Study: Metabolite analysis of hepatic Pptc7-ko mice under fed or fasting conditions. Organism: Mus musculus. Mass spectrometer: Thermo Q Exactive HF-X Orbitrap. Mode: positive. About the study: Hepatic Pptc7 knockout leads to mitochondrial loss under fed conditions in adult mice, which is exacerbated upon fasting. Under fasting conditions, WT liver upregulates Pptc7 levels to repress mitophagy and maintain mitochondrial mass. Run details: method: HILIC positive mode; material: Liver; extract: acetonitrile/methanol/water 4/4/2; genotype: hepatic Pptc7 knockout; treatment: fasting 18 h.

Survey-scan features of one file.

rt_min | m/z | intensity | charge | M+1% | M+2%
4.06 | 114.0916 | 1.1e6 | - | - | -
4.06 | 126.0663 | 7.5e5 | - | - | -
4.07 | 382.2949 | 9.6e5 | 1 | 23 | -
4.10 | 104.1074 | 1.3e6 | - | - | -
4.12 | 892.6940 | 2.7e5 | - | - | -
4.13 | 358.2950 | 4.6e5 | 1 | 25 | -
4.14 | 356.2791 | 9.4e5 | 1 | 24 | -
4.15 | 272.1854 | 7.8e5 | 1 | 18 | -
4.21 | 208.9182 | 3.9e5 | - | - | -
4.23 | 174.1852 | 2.8e6 | 1 | 12 | -
4.23 | 226.0820 | 5.8e5 | - | - | -
4.23 | 432.3834 | 5.4e5 | 1 | 39 | -
4.23 | 368.3521 | 4.4e5 | 1 | 26 | -
4.24 | 353.1866 | 2.5e6 | - | - | -
4.28 | 148.9934 | 1.4e6 | - | - | -
4.28 | 104.1074 | 1.3e6 | - | - | -
4.28 | 354.1902 | 4.5e5 | - | - | -
4.29 | 774.5329 | 9.5e5 | - | - | -
4.29 | 333.2006 | 4.8e5 | - | - | -
4.29 | 186.2216 | 4.7e5 | - | - | -
4.29 | 330.2636 | 3.8e5 | 1 | 25 | -
4.30 | 248.1679 | 5.4e5 | - | - | -
4.30 | 342.3365 | 3.9e5 | - | - | -
4.32 | 328.2480 | 1.4e6 | - | - | -
4.32 | 369.1608 | 2.7e5 | - | - | -
4.33 | 438.1967 | 2.8e5 | - | - | -
4.33 | 818.5683 | 2.6e5 | - | - | -
4.34 | 170.1903 | 2.5e5 | - | - | -
4.36 | 112.0872 | 2.5e6 | - | - | -
4.36 | 81.0453 | 7.6e5 | - | - | -
4.36 | 166.0974 | 3.9e5 | - | - | -
4.36 | 192.1495 | 2.7e5 | - | - | -
4.40 | 129.0772 | 4.2e5 | - | - | -
4.40 | 173.0920 | 3.5e5 | - | - | -
4.40 | 95.0609 | 2.6e5 | - | - | -
4.44 | 302.2324 | 2.8e5 | - | - | -
4.45 | 157.1699 | 2.7e5 | - | - | -
4.48 | 217.1910 | 8.1e5 | - | - | -
4.48 | 228.2322 | 6.8e5 | 1 | 15 | -
4.48 | 98.0717 | 6.5e5 | - | - | -
4.49 | 164.0566 | 7.3e5 | - | - | -
4.52 | 123.0555 | 2.2e6 | - | - | -
4.52 | 228.2685 | 7.4e5 | - | - | -
4.52 | 149.0185 | 6.3e5 | - | - | -
4.53 | 182.1903 | 6.6e5 | - | - | -
4.54 | 104.9927 | 2.5e6 | - | - | -
4.54 | 332.2082 | 1.9e6 | - | - | -
4.54 | 775.5364 | 5.4e5 | - | - | -
4.54 | 202.2165 | 5.1e5 | 1 | 16 | -
4.54 | 814.5346 | 4.0e5 | - | - | -
4.55 | 799.5108 | 4.3e5 | - | - | -
4.61 | 505.4108 | 3.7e5 | 1 | 40 | -
4.63 | 792.6048 | 1.5e6 | 1 | 57 | -
4.63 | 131.1566 | 2.6e5 | - | - | -
4.64 | 167.9218 | 2.6e5 | - | - | -
4.65 | 130.0617 | 2.6e5 | - | - | -
4.66 | 74.0971 | 8.8e5 | - | - | -
4.69 | 200.2372 | 2.8e6 | 1 | 15 | -
4.69 | 112.0508 | 1.4e6 | - | - | -
4.69 | 126.8954 | 2.8e5 | - | - | -
4.70 | 282.2789 | 1.1e6 | - | - | -
4.73 | 300.2895 | 1.2e6 | - | - | -
4.73 | 124.8975 | 2.8e5 | - | - | -
4.74 | 274.2011 | 3.4e5 | - | - | -
4.74 | 312.3258 | 3.0e5 | - | - | -
4.77 | 98.0717 | 6.0e5 | - | - | -
4.77 | 301.2929 | 2.5e5 | - | - | -
4.78 | 270.3153 | 7.9e5 | - | - | -
4.81 | 280.2633 | 2.7e5 | - | - | -
4.84 | 298.2739 | 2.8e5 | - | - | -
4.85 | 238.1800 | 3.8e5 | - | - | -
4.86 | 79.9903 | 1.5e6 | - | - | -
4.88 | 175.1263 | 8.5e5 | - | - | -
4.90 | 286.3102 | 1.1e6 | 1 | 20 | -
4.90 | 446.2534 | 3.4e5 | - | - | -
4.92 | 172.2059 | 6.0e5 | 1 | 10 | -
4.92 | 242.2840 | 5.9e5 | 1 | 24 | -
5.00 | 286.0895 | 2.5e5 | - | - | -
5.02 | 155.1542 | 3.2e5 | - | - | -
5.03 | 211.9962 | 1.4e6 | - | - | -
5.03 | 190.0144 | 2.6e5 | - | - | -
5.06 | 258.2790 | 3.0e6 | 1 | 16 | -
5.07 | 162.0583 | 4.6e5 | - | - | -
5.08 | 227.9701 | 5.0e5 | - | - | -
5.08 | 166.0974 | 4.2e5 | - | - | -
5.08 | 296.9738 | 3.0e5 | - | - | -
5.11 | 214.2527 | 3.8e5 | - | - | -
5.13 | 81.0453 | 9.8e5 | - | - | -
5.13 | 98.0717 | 7.4e5 | - | - | -
5.17 | 694.4955 | 1.1e6 | - | - | -
5.17 | 298.1143 | 6.3e5 | 1 | 12 | -
5.18 | 166.0722 | 2.7e5 | - | - | -
5.21 | 528.4524 | 4.9e5 | 1 | 34 | -
5.28 | 246.1699 | 3.8e5 | - | - | -
5.29 | 339.1710 | 2.5e5 | - | - | -
5.30 | 892.6937 | 1.1e6 | 1 | 66 | 19
5.33 | 317.1891 | 1.6e6 | 1 | 19 | -
5.34 | 104.1074 | 1.5e6 | - | - | -
5.34 | 176.0375 | 4.2e5 | - | - | -
5.35 | 186.2215 | 8.1e5 | 1 | 14 | -
